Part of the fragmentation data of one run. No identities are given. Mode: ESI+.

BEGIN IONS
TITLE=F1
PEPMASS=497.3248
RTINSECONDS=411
104.1070 3
123.0428 8
135.1138 3
137.0556 6
145.0986 3
155.0121 5
181.0829 5
184.0701 6
193.0835 3
223.0962 3
293.1334 3
340.2859 4
443.2584 4
477.3002 3
479.3172 3
495.2210 3
495.3089 7
497.3235 100
END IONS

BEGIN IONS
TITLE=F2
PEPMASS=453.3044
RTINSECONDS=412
115.0353 6
121.0979 4
123.0410 5
123.0786 5
137.0576 5
151.0742 6
161.1314 4
177.0907 4
181.0804 4
191.1071 6
193.0833 4
205.1203 5
209.0766 4
237.1100 5
317.2412 10
318.2488 4
397.2678 5
453.2984 100
END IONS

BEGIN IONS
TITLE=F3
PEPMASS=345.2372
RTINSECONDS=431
109.1014 4
121.0997 4
123.0393 8
123.0797 5
191.1084 5
255.1224 6
345.2365 100
END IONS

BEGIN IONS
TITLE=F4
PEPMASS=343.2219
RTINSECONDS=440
109.1037 4
115.0057 3
181.0847 3
211.0925 4
341.1968 4
341.2660 32
343.2223 100
END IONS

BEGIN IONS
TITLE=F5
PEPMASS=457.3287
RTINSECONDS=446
109.1015 9
121.0625 13
123.0420 19
137.0580 12
147.1145 6
165.0899 26
169.0847 7
179.0700 9
193.0841 6
197.0775 19
203.1035 6
205.0885 6
209.0753 7
255.1222 7
321.1400 9
321.2776 14
334.1426 6
457.3306 100
END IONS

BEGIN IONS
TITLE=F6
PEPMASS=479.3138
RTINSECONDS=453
123.0420 12
125.0205 5
135.1163 7
139.0750 4
151.0734 4
163.0724 7
165.0552 4
177.0888 6
179.0692 6
193.0849 4
209.0773 7
223.0946 4
251.1151 4
293.1333 7
327.1894 6
395.2498 7
477.3408 7
479.3133 100
END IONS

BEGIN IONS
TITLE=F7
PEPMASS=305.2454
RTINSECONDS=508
167.9946 100
END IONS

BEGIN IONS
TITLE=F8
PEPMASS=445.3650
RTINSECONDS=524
123.0406 12
137.0554 3
177.0869 3
181.0838 4
183.0644 4
184.8888 3
193.0805 6
197.0775 6
209.0759 3
235.1302 3
255.1199 6
283.1123 3
295.1538 3
311.1443 4
442.3516 3
443.2308 3
443.3441 7
445.3639 100
END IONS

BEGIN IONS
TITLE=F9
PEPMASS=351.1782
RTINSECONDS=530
121.0660 5
123.0391 11
163.0702 7
177.0937 6
179.0658 5
209.0784 6
221.1137 8
223.0903 7
263.1183 6
291.1561 6
293.1749 10
349.1823 100
351.1811 14
END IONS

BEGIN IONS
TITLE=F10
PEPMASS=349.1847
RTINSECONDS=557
123.0426 5
184.8892 4
191.0696 4
193.0831 4
221.1166 3
223.0998 3
235.1301 4
275.1295 3
289.1377 3
291.1203 4
291.1526 4
291.2302 4
293.1712 3
347.1656 7
347.2199 3
349.1832 100
END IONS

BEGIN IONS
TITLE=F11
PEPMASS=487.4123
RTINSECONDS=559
123.0424 4
137.0571 4
181.0820 2
183.0599 3
184.8873 2
196.1018 2
197.0781 3
209.0780 5
211.0947 2
226.9511 2
237.1068 2
251.1289 2
255.1183 4
295.1483 2
431.3466 2
485.3452 3
485.3956 12
487.4123 100
END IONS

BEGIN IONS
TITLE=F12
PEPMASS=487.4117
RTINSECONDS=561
123.0429 8
137.0565 4
161.0924 2
163.0746 3
181.0825 6
195.0973 8
197.0785 3
209.0743 4
216.9208 3
223.0927 3
237.1109 3
255.1161 4
283.2640 3
297.1319 3
389.3360 4
485.2587 3
485.3979 15
487.4109 100
END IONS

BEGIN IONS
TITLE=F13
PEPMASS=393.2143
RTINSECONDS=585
90.9750 4
123.0415 7
132.9891 6
181.0850 4
191.0665 6
193.0823 8
207.0983 4
209.0760 10
221.1159 6
223.0912 5
237.1103 6
333.1697 5
335.1833 7
391.1745 6
391.2117 10
391.2485 12
391.3192 5
393.2099 100
END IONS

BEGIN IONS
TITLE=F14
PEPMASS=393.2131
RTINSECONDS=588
123.0418 8
132.9863 3
163.0711 4
191.0660 4
193.0839 7
205.0811 5
209.0793 4
219.1354 3
221.1129 4
237.1064 4
277.1436 5
279.1556 5
323.1426 4
333.2037 4
335.1792 3
391.2086 8
391.2469 11
393.2110 100
END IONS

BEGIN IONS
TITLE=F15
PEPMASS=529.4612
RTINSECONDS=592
90.9764 3
123.0409 8
137.0551 4
158.9624 6
181.0832 6
193.0836 3
195.0992 4
197.0771 7
209.0766 5
226.9525 3
237.1098 3
239.1236 3
253.1032 3
255.1184 5
526.2975 3
527.3784 3
527.4414 18
529.4589 100
END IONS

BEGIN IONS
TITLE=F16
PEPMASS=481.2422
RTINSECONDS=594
121.0633 24
123.0407 100
137.0556 21
177.0881 27
181.0830 76
193.0841 38
195.0991 27
223.0952 27
235.1279 22
237.1086 33
249.1083 22
251.1230 31
255.1224 25
265.1028 29
295.1505 22
349.1635 23
479.2304 27
479.2599 30
END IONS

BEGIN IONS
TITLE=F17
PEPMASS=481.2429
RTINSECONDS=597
123.0408 100
137.0569 27
177.0876 29
179.0667 38
179.1037 32
181.0836 43
193.0837 39
195.0993 36
209.0792 45
221.1142 46
223.0950 27
226.2169 31
235.1300 44
237.1094 76
255.1229 42
277.1423 31
293.1353 35
479.2618 45
END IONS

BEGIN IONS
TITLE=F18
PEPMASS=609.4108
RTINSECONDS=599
123.0406 13
137.0578 9
181.0835 12
193.0809 6
195.0991 8
197.0768 10
200.9513 69
209.0788 8
211.0923 11
237.1065 8
255.1204 10
271.1143 7
307.1497 5
309.1696 7
329.1647 5
336.9284 11
607.3281 6
609.4113 100
END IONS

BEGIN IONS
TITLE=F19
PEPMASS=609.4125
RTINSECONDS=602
90.9760 3
121.0619 5
123.0407 12
137.0567 7
181.0828 6
193.0843 4
195.0981 4
197.0771 5
200.9515 32
221.1152 4
237.1099 6
251.1242 4
255.1190 5
267.1211 3
295.1510 3
329.1549 4
336.9249 6
609.4131 100
END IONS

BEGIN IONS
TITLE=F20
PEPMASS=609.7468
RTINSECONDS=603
123.0411 13
137.0565 7
165.0516 4
179.0684 5
181.0829 9
193.0829 6
200.9512 46
223.0943 4
226.9520 5
237.1087 7
255.1167 5
279.1174 4
307.1569 5
311.1468 4
323.1481 4
329.1625 4
336.9281 8
609.7462 100
END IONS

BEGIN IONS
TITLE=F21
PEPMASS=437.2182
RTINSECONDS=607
123.0416 100
137.0571 29
165.0500 33
181.0829 39
184.8896 82
191.0691 37
193.0831 75
209.0773 40
233.1139 33
235.1294 31
237.1091 51
263.1610 30
277.1425 37
307.1490 59
309.1652 29
435.1967 51
435.2342 33
435.2709 29
END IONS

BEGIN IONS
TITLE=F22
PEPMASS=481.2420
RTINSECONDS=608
123.0413 85
177.0893 33
179.0667 36
179.1048 40
181.0831 68
193.0810 49
197.0780 47
209.0775 51
223.0941 53
235.1328 35
237.1092 100
251.1236 67
277.1417 38
293.1367 45
295.1509 59
351.1817 37
353.1880 37
479.2663 60
END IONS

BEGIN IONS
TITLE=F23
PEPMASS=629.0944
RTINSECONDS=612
123.0405 5
137.0556 4
181.0845 4
193.0827 3
195.0979 4
197.0776 4
209.0794 3
237.1106 2
269.1335 3
295.1525 2
311.1488 3
323.1465 3
325.1599 2
329.1561 4
571.5084 2
627.3308 3
627.5341 10
629.0936 100
END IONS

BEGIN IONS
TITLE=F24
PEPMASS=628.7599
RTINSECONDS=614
123.0414 6
137.0565 6
179.0642 2
181.0814 4
193.0852 4
195.0974 5
197.0776 4
200.9496 3
207.1020 2
209.0800 3
211.0920 2
226.9518 2
237.1090 4
255.1221 6
309.1283 2
329.1553 5
341.1538 2
628.7592 100
END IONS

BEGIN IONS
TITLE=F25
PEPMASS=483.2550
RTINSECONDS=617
123.0408 89
137.0567 21
179.0681 22
181.0823 52
195.0965 36
197.0765 22
209.0763 46
221.1141 21
223.0958 28
235.1288 32
237.1116 34
251.1260 21
255.1206 21
277.1400 20
295.1543 22
351.1779 20
481.2617 100
483.2608 21
END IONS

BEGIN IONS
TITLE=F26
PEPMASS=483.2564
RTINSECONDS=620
123.0416 79
137.0566 20
163.0725 17
165.0507 21
177.0886 15
179.0654 18
181.0822 36
193.0825 29
195.0979 22
209.0770 29
235.1292 19
237.1077 28
251.1246 23
255.1176 17
279.1589 16
351.1758 21
481.2621 100
483.2634 18
END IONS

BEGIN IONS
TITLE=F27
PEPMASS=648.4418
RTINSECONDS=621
123.0421 6
137.0568 4
181.0829 5
183.0602 2
193.0826 4
195.0991 4
197.0782 4
209.0804 3
211.0939 2
223.0950 3
237.1115 3
251.1247 3
255.1223 4
329.1535 4
585.5135 2
645.5335 4
646.5464 2
648.4418 100
END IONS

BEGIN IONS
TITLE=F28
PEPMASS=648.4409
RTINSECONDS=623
123.0409 4
158.9648 1
181.0829 3
193.0817 2
195.0995 2
197.0784 3
209.0756 1
226.9513 2
235.1282 1
251.1283 1
253.1397 1
255.1214 2
311.1442 2
329.1565 3
341.1568 1
645.5421 3
646.5392 2
648.4410 100
END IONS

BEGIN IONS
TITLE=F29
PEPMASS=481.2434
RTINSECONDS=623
121.0630 59
123.0421 97
137.0574 44
164.0809 37
165.0508 43
179.0665 37
181.0842 72
193.0824 45
195.0977 59
197.0777 49
209.0762 59
221.1141 69
223.0942 57
235.1318 47
237.1103 100
251.1267 38
255.1160 35
277.1406 44
END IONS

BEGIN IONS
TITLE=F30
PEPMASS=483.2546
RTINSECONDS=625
121.0604 19
123.0410 39
137.0546 15
177.0873 18
179.0668 17
181.0828 21
193.0848 19
195.0995 15
209.0782 25
223.0948 12
235.1295 12
237.1097 20
251.1235 12
255.1184 16
293.1346 17
295.1497 18
481.2629 100
483.2563 16
END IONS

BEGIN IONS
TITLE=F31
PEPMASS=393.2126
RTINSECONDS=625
123.0415 10
158.9639 4
177.0870 4
181.0824 4
191.0664 6
193.0826 4
207.0988 5
221.1164 8
223.0938 8
237.1078 4
279.1572 5
333.1666 4
333.2029 6
335.1854 11
391.1746 8
391.2068 9
391.2463 10
393.2109 100
END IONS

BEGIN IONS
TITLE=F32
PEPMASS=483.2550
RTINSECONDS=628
123.0414 92
137.0578 26
165.0502 28
177.0875 18
179.0672 30
181.0834 54
183.0619 20
193.0827 25
195.0986 24
209.0773 25
221.1132 27
223.0921 24
237.1097 58
251.1282 29
255.1204 24
267.1165 18
295.1498 24
481.2616 100
END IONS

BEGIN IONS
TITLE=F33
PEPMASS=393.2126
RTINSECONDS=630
123.0420 8
158.9643 5
181.0863 6
193.0811 9
205.0825 5
207.0968 6
209.0773 5
221.1142 6
223.0963 5
235.0959 6
237.1121 4
323.1491 6
333.2025 6
335.1826 9
391.2101 13
391.2424 13
391.3192 5
393.2094 100
END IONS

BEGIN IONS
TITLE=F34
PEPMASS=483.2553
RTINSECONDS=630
123.0414 50
137.0557 21
138.0644 21
165.0511 17
179.0665 25
181.0832 33
193.0831 32
195.0980 28
197.0767 19
209.0771 32
221.1151 24
223.0921 18
235.1324 27
237.1089 30
251.1250 17
279.1566 22
295.1531 35
481.2607 100
END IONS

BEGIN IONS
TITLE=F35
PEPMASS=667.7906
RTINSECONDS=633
123.0404 4
137.0563 3
158.9630 3
181.0829 3
193.0826 2
197.0782 4
209.0773 2
211.0954 2
221.1134 2
226.9520 3
237.1095 3
251.1241 2
253.1039 2
255.1203 3
311.1439 2
329.1564 2
367.1780 2
667.7906 100
END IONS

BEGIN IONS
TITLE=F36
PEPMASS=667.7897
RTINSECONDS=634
123.0418 4
137.0558 2
158.9622 2
181.0832 3
193.0810 2
197.0777 3
209.0798 2
226.9497 4
235.1273 1
237.1135 2
253.1090 1
255.1203 2
267.1183 1
295.1514 2
313.1618 1
329.1583 3
665.3284 1
667.7884 100
END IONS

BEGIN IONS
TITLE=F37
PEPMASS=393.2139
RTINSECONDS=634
121.0631 5
123.0414 11
158.9634 5
165.0509 4
179.0674 3
181.0828 4
191.0265 3
193.0831 9
195.0956 4
209.0784 11
237.1121 4
279.1577 4
333.1685 6
335.1859 6
390.2556 3
391.2014 10
391.2451 10
393.2108 100
END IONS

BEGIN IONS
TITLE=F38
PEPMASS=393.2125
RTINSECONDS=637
123.0403 6
137.0563 4
181.0818 4
193.0842 5
209.0776 6
221.1179 4
223.0941 7
235.0935 4
235.1302 4
237.1091 5
263.1617 4
305.1682 3
333.1734 4
333.2057 5
335.1859 5
391.2025 6
391.2452 14
393.2104 100
END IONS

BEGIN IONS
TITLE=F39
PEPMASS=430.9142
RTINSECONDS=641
90.9764 50
123.0418 33
139.0724 8
158.9638 100
179.0651 10
181.0819 13
183.0624 10
195.0997 14
197.0778 29
209.0771 10
211.0930 9
223.0935 30
226.9498 48
237.1081 12
255.1169 11
283.1129 9
429.2494 13
429.3179 16
END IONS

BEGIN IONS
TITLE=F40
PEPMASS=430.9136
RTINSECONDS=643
90.9770 61
123.0406 27
137.0576 9
158.9639 100
162.9976 7
181.0848 16
195.0980 9
197.0788 19
209.0751 20
221.1140 9
226.9517 30
237.1070 17
255.1144 9
281.1375 8
295.1511 7
345.2754 7
429.2257 10
429.3005 10
END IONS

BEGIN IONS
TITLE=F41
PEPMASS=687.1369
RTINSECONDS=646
123.0410 3
137.0558 2
179.0677 1
181.0825 3
195.0973 2
197.0770 2
209.0776 2
226.9481 2
237.1103 2
253.1041 2
255.1205 1
329.1567 3
385.1857 1
627.5740 2
685.3742 2
685.4355 6
685.5722 3
687.1377 100
END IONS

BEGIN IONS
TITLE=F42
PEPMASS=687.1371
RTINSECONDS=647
123.0416 3
137.0567 1
181.0840 2
183.0620 1
193.0832 1
195.0990 2
197.0777 2
209.0780 1
237.1101 2
255.1215 2
295.1505 1
311.1441 1
329.1570 2
385.1840 1
685.3674 2
685.4371 6
685.5703 2
687.1378 100
END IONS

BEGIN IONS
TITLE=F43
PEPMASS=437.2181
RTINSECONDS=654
123.0408 100
137.0582 35
179.0685 41
193.0826 79
205.0831 33
207.0990 48
209.0766 47
221.1128 56
223.0949 33
235.1284 50
237.1069 62
251.0893 35
277.1417 34
307.1515 40
309.1653 33
435.1959 43
435.2340 41
435.2623 46
END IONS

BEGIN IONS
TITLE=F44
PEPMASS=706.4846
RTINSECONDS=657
123.0402 5
137.0562 3
158.9641 4
181.0830 4
183.0633 2
195.0985 2
197.0773 4
226.9512 5
237.1098 4
251.1242 4
255.1193 3
267.1232 2
295.1498 2
329.1563 5
385.1801 2
403.1958 3
687.1358 2
706.4832 100
END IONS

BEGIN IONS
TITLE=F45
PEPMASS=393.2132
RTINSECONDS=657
90.9774 4
123.0412 7
177.0871 5
181.0795 4
191.0679 6
193.0836 7
209.0784 7
235.1284 4
237.1117 5
249.1096 5
265.1062 4
277.1408 5
333.2017 5
335.1813 7
335.2131 4
391.1980 8
391.2445 11
393.2095 100
END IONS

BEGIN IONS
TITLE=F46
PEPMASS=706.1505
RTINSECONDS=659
123.0410 2
137.0584 2
158.9635 2
181.0809 2
183.0593 1
195.0983 2
197.0807 2
226.9507 4
237.1093 1
251.1246 2
255.1199 1
313.1604 1
329.1570 3
343.1730 1
385.1839 1
403.1935 1
703.4101 1
706.1489 100
END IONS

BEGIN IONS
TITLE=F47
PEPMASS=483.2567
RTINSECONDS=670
123.0422 100
137.0581 31
163.0706 24
177.0881 33
179.0683 24
181.0834 57
193.0839 31
195.0976 32
197.0794 23
209.0782 44
223.0929 28
235.1299 36
237.1102 69
255.1196 27
295.1543 31
353.1945 22
481.2624 98
483.2531 33
END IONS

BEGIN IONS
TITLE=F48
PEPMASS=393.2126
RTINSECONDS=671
123.0405 13
165.0880 8
181.0815 7
191.0278 7
193.0822 9
205.0817 8
209.0787 9
221.1138 10
223.0933 9
237.1089 9
333.1671 10
333.2036 10
335.1784 11
335.2196 7
391.2020 18
391.2389 8
391.2811 9
393.2101 100
END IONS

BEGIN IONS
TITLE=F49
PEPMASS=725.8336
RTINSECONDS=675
123.0416 4
137.0576 2
165.0522 1
181.0817 1
193.0833 1
195.0982 2
197.0793 2
209.0783 2
211.0939 1
237.1104 2
253.1067 1
255.1214 1
267.1194 1
685.4371 9
686.4459 5
723.3864 1
724.2396 1
725.8321 100
END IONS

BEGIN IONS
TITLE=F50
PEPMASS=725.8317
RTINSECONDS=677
123.0413 2
137.0561 1
181.0802 2
193.0838 2
195.0982 1
197.0768 2
237.1086 2
295.1550 1
309.1302 1
311.1440 1
325.1624 1
329.1589 1
385.1819 1
685.4389 8
686.4391 4
687.4428 1
723.3772 1
725.8309 100
END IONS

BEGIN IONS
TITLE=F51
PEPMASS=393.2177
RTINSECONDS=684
123.0409 58
179.0701 71
191.0286 50
193.0841 69
209.0792 67
223.0953 61
237.1080 67
251.0902 40
251.1229 44
265.1059 41
279.1560 51
307.1491 42
319.1888 41
323.1464 39
333.2008 67
335.1852 48
391.2028 88
391.2475 100
END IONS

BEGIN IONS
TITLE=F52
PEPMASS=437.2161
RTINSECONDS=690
123.0405 100
125.0205 36
163.0709 34
179.0668 39
179.1031 41
181.0836 47
191.0684 61
193.0823 92
207.0997 48
209.0773 77
221.1154 42
237.1101 80
249.1080 40
251.1257 51
267.1205 42
307.1512 36
435.2191 66
435.3118 35
END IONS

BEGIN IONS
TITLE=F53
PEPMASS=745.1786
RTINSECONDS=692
123.0415 4
137.0559 2
181.0816 2
193.0843 2
195.0986 2
209.0779 1
211.0959 2
226.9531 3
237.1084 2
253.1044 2
255.1195 3
267.1177 1
329.1595 1
385.1856 1
387.1997 2
741.6536 1
743.3789 1
745.1793 100
END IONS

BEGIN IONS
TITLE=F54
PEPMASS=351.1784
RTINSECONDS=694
123.0414 6
181.0827 5
193.0834 7
209.0777 6
223.0928 4
235.0923 5
291.1205 6
293.1368 5
349.1836 100
351.1800 10
END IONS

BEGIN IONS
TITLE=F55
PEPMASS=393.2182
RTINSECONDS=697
123.0438 48
163.0753 37
179.1037 53
181.0830 33
191.0306 43
193.0839 70
209.0772 100
221.1146 36
223.0935 68
235.1274 44
275.1615 39
291.1554 37
333.1999 47
335.1837 67
335.2166 38
391.1747 47
391.2094 94
391.2501 96
END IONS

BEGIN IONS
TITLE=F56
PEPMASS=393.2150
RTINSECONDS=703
123.0416 18
179.1003 6
181.0828 6
191.0275 6
193.0846 16
205.0832 8
209.0775 15
221.1135 14
223.0928 12
237.1076 8
249.1061 6
263.1649 7
267.1214 7
277.1392 10
335.1824 9
391.2010 18
391.2431 29
393.2115 100
END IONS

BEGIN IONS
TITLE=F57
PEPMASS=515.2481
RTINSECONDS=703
123.0402 100
137.0562 54
179.0683 33
181.0824 80
183.0647 30
193.0808 28
195.0990 47
197.0762 45
209.0776 41
237.1091 40
251.1228 37
253.1065 24
255.1183 36
256.2647 49
267.1195 32
283.2624 43
311.1439 23
513.2595 24
END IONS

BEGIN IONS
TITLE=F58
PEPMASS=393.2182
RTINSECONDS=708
121.0620 38
123.0413 70
158.9634 33
179.0674 42
181.0818 45
191.0646 40
193.0822 64
195.0973 32
205.0805 49
209.0774 84
221.1133 45
223.0933 75
267.1183 36
277.1416 32
333.2044 38
335.1846 70
391.2092 99
391.2454 100
END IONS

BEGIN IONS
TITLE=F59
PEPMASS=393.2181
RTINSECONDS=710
123.0427 28
181.0830 43
193.0830 42
195.0978 22
205.0816 27
209.0791 40
221.1151 34
223.0921 80
235.0949 23
237.1098 39
307.1494 22
333.1660 24
333.2029 32
335.1520 23
335.1835 39
337.1596 22
391.2084 93
391.2447 100
END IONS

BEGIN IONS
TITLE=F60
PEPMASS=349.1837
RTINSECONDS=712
123.0409 6
177.0894 2
181.0816 3
193.0846 5
219.0976 2
221.1121 4
235.0948 3
235.1307 3
277.1390 2
283.1169 2
289.1375 2
291.1237 3
291.1560 5
293.1346 11
347.1759 6
347.2208 3
347.2564 4
349.1841 100
END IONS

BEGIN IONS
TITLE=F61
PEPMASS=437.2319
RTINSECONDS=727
121.0624 6
123.0403 9
137.0565 4
163.0727 3
179.0675 4
181.0835 6
193.0830 7
195.0976 3
209.0776 6
223.0933 3
235.1317 5
237.1125 4
251.1240 6
267.1205 4
307.1519 5
309.1266 3
435.2256 7
437.2358 100
END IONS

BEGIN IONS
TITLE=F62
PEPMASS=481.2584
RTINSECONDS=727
121.0622 3
123.0409 4
137.0576 4
177.0846 3
179.0673 4
181.0825 6
195.0990 7
209.0760 5
223.0947 6
235.1322 3
237.1093 7
251.1249 5
253.1027 4
277.1394 4
293.1378 4
351.1768 5
479.2487 8
481.2618 100
END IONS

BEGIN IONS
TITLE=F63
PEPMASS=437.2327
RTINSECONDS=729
123.0420 6
132.9874 3
177.0871 3
181.0827 3
184.8879 10
191.0663 3
193.0836 8
195.0968 2
205.0818 3
209.0780 5
221.1145 4
235.1302 3
237.1084 6
252.8754 5
349.2000 3
435.1948 7
435.2330 5
437.2365 100
END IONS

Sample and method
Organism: Mus musculus
Mass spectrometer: maXis
Preparation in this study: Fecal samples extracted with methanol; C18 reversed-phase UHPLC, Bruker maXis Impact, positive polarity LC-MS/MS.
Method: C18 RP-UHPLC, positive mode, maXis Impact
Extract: methanol
Material: feces
Dataset: SEED Mouse Fecal
